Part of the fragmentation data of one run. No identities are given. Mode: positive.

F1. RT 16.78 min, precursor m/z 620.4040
184.074=100%
243.750=6%
236.196=6%
388.321=6%
293.940=6%
130.005=5%
111.115=5%
186.077=5%
95.937=5%
91.941=4%

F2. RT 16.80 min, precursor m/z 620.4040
603.532=100%
184.025=98%
602.586=92%
555.502=53%
565.533=38%
562.425=34%
575.622=31%
591.121=30%
561.444=26%
502.358=25%
601.870=23%
518.657=23%
585.297=22%
462.451=18%
612.496=13%
368.324=13%
532.276=12%
560.380=12%

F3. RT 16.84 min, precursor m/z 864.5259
847.629=100%
743.497=39%
846.984=16%
477.360=7%
329.207=5%
639.474=4%
699.603=2%
655.509=2%
521.450=2%
803.621=2%
309.158=2%
759.571=1%
353.279=1%
741.626=1%
311.275=1%
265.207=1%
653.465=1%
397.306=1%

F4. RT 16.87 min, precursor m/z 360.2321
342.257=100%
315.247=76%
149.942=59%
318.211=27%
243.192=25%
300.219=23%
343.265=23%
302.311=21%
325.187=16%
204.145=16%
304.352=14%
290.246=14%
219.123=14%
285.235=13%
275.034=12%
221.259=12%
159.170=12%
177.136=11%

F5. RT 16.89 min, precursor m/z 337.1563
319.358=100%
320.358=18%
291.268=11%
215.184=11%
281.247=11%
295.367=10%
191.218=9%
223.236=8%
99.097=7%
183.079=7%
109.063=6%
305.230=6%
293.038=6%
179.145=6%
187.137=6%
211.070=5%
233.268=5%
151.140=4%

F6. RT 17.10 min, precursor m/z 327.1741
251.031=100%
309.212=92%
207.093=82%
205.083=36%
225.089=29%
267.228=21%
175.093=16%
104.974=16%
249.130=14%
193.015=14%
291.361=11%
179.120=10%
133.058=10%
268.126=10%
310.244=9%
221.196=9%
266.001=9%
177.220=8%

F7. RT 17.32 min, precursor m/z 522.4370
505.462=100%
289.128=19%
504.727=18%
145.012=17%
433.315=7%
361.339=7%
217.006=4%
503.523=2%

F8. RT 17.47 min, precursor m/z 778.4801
761.568=100%
657.526=25%
656.549=10%
759.959=2%
553.489=2%
478.398=2%
655.599=1%
329.321=1%
654.808=1%
479.409=1%
330.002=1%
552.628=1%

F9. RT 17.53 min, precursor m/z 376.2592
359.238=100%
358.303=89%
331.369=40%
293.225=35%
302.368=28%
292.075=22%
316.170=17%
149.180=16%
344.334=13%
318.323=10%
341.293=10%
209.140=9%
360.358=8%
335.101=8%
317.216=8%
146.159=8%
143.033=7%
332.998=7%

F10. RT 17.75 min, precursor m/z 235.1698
217.272=100%
151.077=81%
179.177=77%
118.114=75%
165.179=46%
123.092=24%
137.139=24%
189.186=22%
175.163=19%
193.143=18%
177.212=16%
207.214=15%
111.042=12%
147.107=12%
109.079=11%
153.084=11%
101.103=10%
218.223=10%

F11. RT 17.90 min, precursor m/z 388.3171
371.336=100%
370.304=51%
188.189=12%
332.278=12%
344.113=12%
353.273=11%
343.093=10%
328.175=10%
255.276=10%
269.302=10%
369.118=10%
303.759=9%
325.379=8%
167.110=8%
327.223=7%
204.852=7%
288.276=7%
272.277=6%

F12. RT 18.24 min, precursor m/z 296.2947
278.299=100%
279.167=32%
219.236=21%
212.170=20%
184.133=16%
142.147=15%
227.205=11%
135.151=9%
218.214=8%
205.240=7%
250.285=7%
125.134=6%
85.114=6%
188.085=6%
267.278=5%
124.143=5%
255.279=5%
209.153=5%

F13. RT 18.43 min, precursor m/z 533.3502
515.548=100%
516.444=59%
473.417=52%
457.406=44%
413.232=37%
514.806=35%
470.464=30%
477.301=30%
489.365=28%
443.334=28%
525.383=27%
289.339=27%
436.257=21%
444.162=20%
385.359=19%
361.229=18%
445.417=15%
428.372=15%

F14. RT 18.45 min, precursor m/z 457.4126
399.321=100%
439.385=26%
440.236=13%
412.313=11%
313.288=10%
397.261=10%
394.366=9%
373.188=9%
401.203=8%
355.331=8%
299.142=7%
398.205=6%
307.254=5%
413.437=4%
271.181=4%
255.178=4%
331.157=4%
421.683=4%

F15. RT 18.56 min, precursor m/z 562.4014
545.445=100%
544.586=89%
551.815=60%
477.148=38%
365.336=34%
543.816=29%
235.154=27%
527.397=27%
504.328=27%
524.468=22%
233.097=21%
482.855=21%
433.355=21%
502.122=20%
481.127=18%
526.449=18%
505.369=16%
552.518=16%

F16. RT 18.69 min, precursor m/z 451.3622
283.164=100%
257.229=77%
301.252=41%
177.052=34%
133.018=32%
363.386=19%
407.405=17%
221.144=11%
265.271=9%
433.403=9%
239.113=4%
111.108=3%
213.262=3%
195.196=2%
97.130=2%
434.523=2%
345.368=2%
89.070=1%

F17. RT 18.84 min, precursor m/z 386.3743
328.320=100%
255.251=85%
283.264=73%
379.176=28%
102.025=25%
128.113=24%
374.130=22%
94.008=20%

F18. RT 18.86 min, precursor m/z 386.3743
328.337=100%
368.322=16%
369.341=14%
283.324=8%
341.328=5%
255.318=5%
254.305=4%
323.374=3%
330.335=3%
311.266=3%
377.845=3%
344.938=2%
284.343=2%
348.408=2%
358.372=2%
326.796=2%
312.202=2%
307.222=2%

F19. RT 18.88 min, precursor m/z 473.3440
456.521=100%
417.328=39%
415.387=24%
413.461=13%
271.336=11%
329.229=9%
352.382=9%
240.904=9%
269.196=9%
389.268=8%
399.463=8%
325.238=7%
446.467=7%
211.100=7%
427.446=7%
295.310=6%
386.341=6%
369.325=6%

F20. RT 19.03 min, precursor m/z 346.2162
207.044=100%
311.185=66%
233.149=17%
286.233=9%
262.168=7%
255.214=6%
314.206=6%
330.258=5%
283.325=4%
329.411=4%
234.160=3%
286.917=3%
305.846=3%
170.120=3%
202.099=3%
152.005=2%
230.286=2%
288.999=2%

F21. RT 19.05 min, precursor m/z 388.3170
371.320=100%
269.309=33%
343.314=26%
370.385=16%
325.213=16%
328.227=10%
255.244=8%
314.254=7%
331.366=7%
352.359=6%
360.652=6%
332.323=5%
301.370=4%
262.204=4%
254.214=4%
296.098=4%
163.064=4%
289.218=4%

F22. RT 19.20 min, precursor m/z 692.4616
675.545=100%
674.561=74%
633.597=30%
634.569=27%
648.313=19%
572.506=15%
594.668=14%
657.678=13%
491.502=13%
441.421=13%
607.263=12%
415.031=12%
571.332=12%
678.013=11%
535.303=10%
547.588=9%
632.362=9%
610.166=8%

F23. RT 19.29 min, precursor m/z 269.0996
251.231=100%
233.224=32%
223.174=8%
199.217=7%
181.111=6%
237.290=6%
252.007=6%
139.134=5%
191.147=5%
125.143=5%
70.998=5%
137.142=5%
205.245=5%
111.144=5%
123.105=5%
187.054=4%
133.089=4%
167.195=4%

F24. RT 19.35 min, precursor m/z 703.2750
685.585=100%
686.605=57%
617.265=37%
235.056=10%
469.309=8%
695.014=7%
503.364=7%
383.185=6%
271.263=5%
315.288=4%
184.054=3%
199.043=3%
618.294=3%
667.382=3%
531.193=2%
684.353=2%
401.173=2%
265.223=2%

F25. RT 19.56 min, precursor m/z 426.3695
323.341=100%
409.381=34%
322.349=14%
408.457=14%
381.443=4%
366.332=4%
390.243=3%
363.335=3%
368.296=3%
367.336=2%
384.221=2%
307.246=2%
281.347=2%
399.393=2%
325.341=2%
353.413=1%
227.089=1%
341.090=1%

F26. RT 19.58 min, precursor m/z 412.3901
395.284=100%
394.173=98%
367.341=47%
149.990=24%
377.169=19%
349.249=15%
269.148=15%
412.393=14%
339.216=14%
283.144=13%
301.127=11%
290.243=11%
368.046=10%
218.132=9%
266.233=8%
354.355=8%
272.161=8%
352.299=8%

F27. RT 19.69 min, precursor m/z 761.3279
184.006=100%
743.716=41%
752.523=33%
184.958=15%
730.499=13%
637.438=12%
227.163=12%
701.822=11%
576.622=8%
744.654=6%
717.416=5%
476.509=5%
568.037=4%
753.171=4%
600.662=4%
702.601=4%
281.254=4%
581.370=4%

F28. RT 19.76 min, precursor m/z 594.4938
577.532=100%
184.007=61%
289.246=34%
576.679=24%
145.081=18%
361.298=15%
535.434=13%
433.448=11%
505.430=8%
217.086=6%
585.688=6%
534.360=5%
509.525=4%
550.558=3%
533.204=3%
573.723=2%
578.554=2%
432.815=2%

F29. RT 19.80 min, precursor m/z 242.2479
207.140=100%
224.222=49%
189.050=34%
111.087=12%
141.136=11%
101.094=9%
182.180=7%
98.076=6%
169.117=5%
212.061=4%
182.964=4%
235.125=4%
172.138=4%
99.077=3%
127.076=3%
88.020=2%
143.046=2%
122.159=2%

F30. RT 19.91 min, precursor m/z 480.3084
339.335=100%
462.329=14%
463.416=14%
255.248=2%
435.446=2%
393.327=2%
340.205=1%

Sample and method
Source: Homo sapiens
Acquired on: LTQ Orbitrap Velos
Preparation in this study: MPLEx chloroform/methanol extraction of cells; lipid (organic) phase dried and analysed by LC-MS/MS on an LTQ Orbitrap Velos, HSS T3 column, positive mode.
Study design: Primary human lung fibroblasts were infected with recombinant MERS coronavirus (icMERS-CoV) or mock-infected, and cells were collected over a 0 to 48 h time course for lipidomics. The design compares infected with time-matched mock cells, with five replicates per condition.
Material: primary lung fibroblasts
Treatment: mock infection (no virus)
Time: 12 h
Method: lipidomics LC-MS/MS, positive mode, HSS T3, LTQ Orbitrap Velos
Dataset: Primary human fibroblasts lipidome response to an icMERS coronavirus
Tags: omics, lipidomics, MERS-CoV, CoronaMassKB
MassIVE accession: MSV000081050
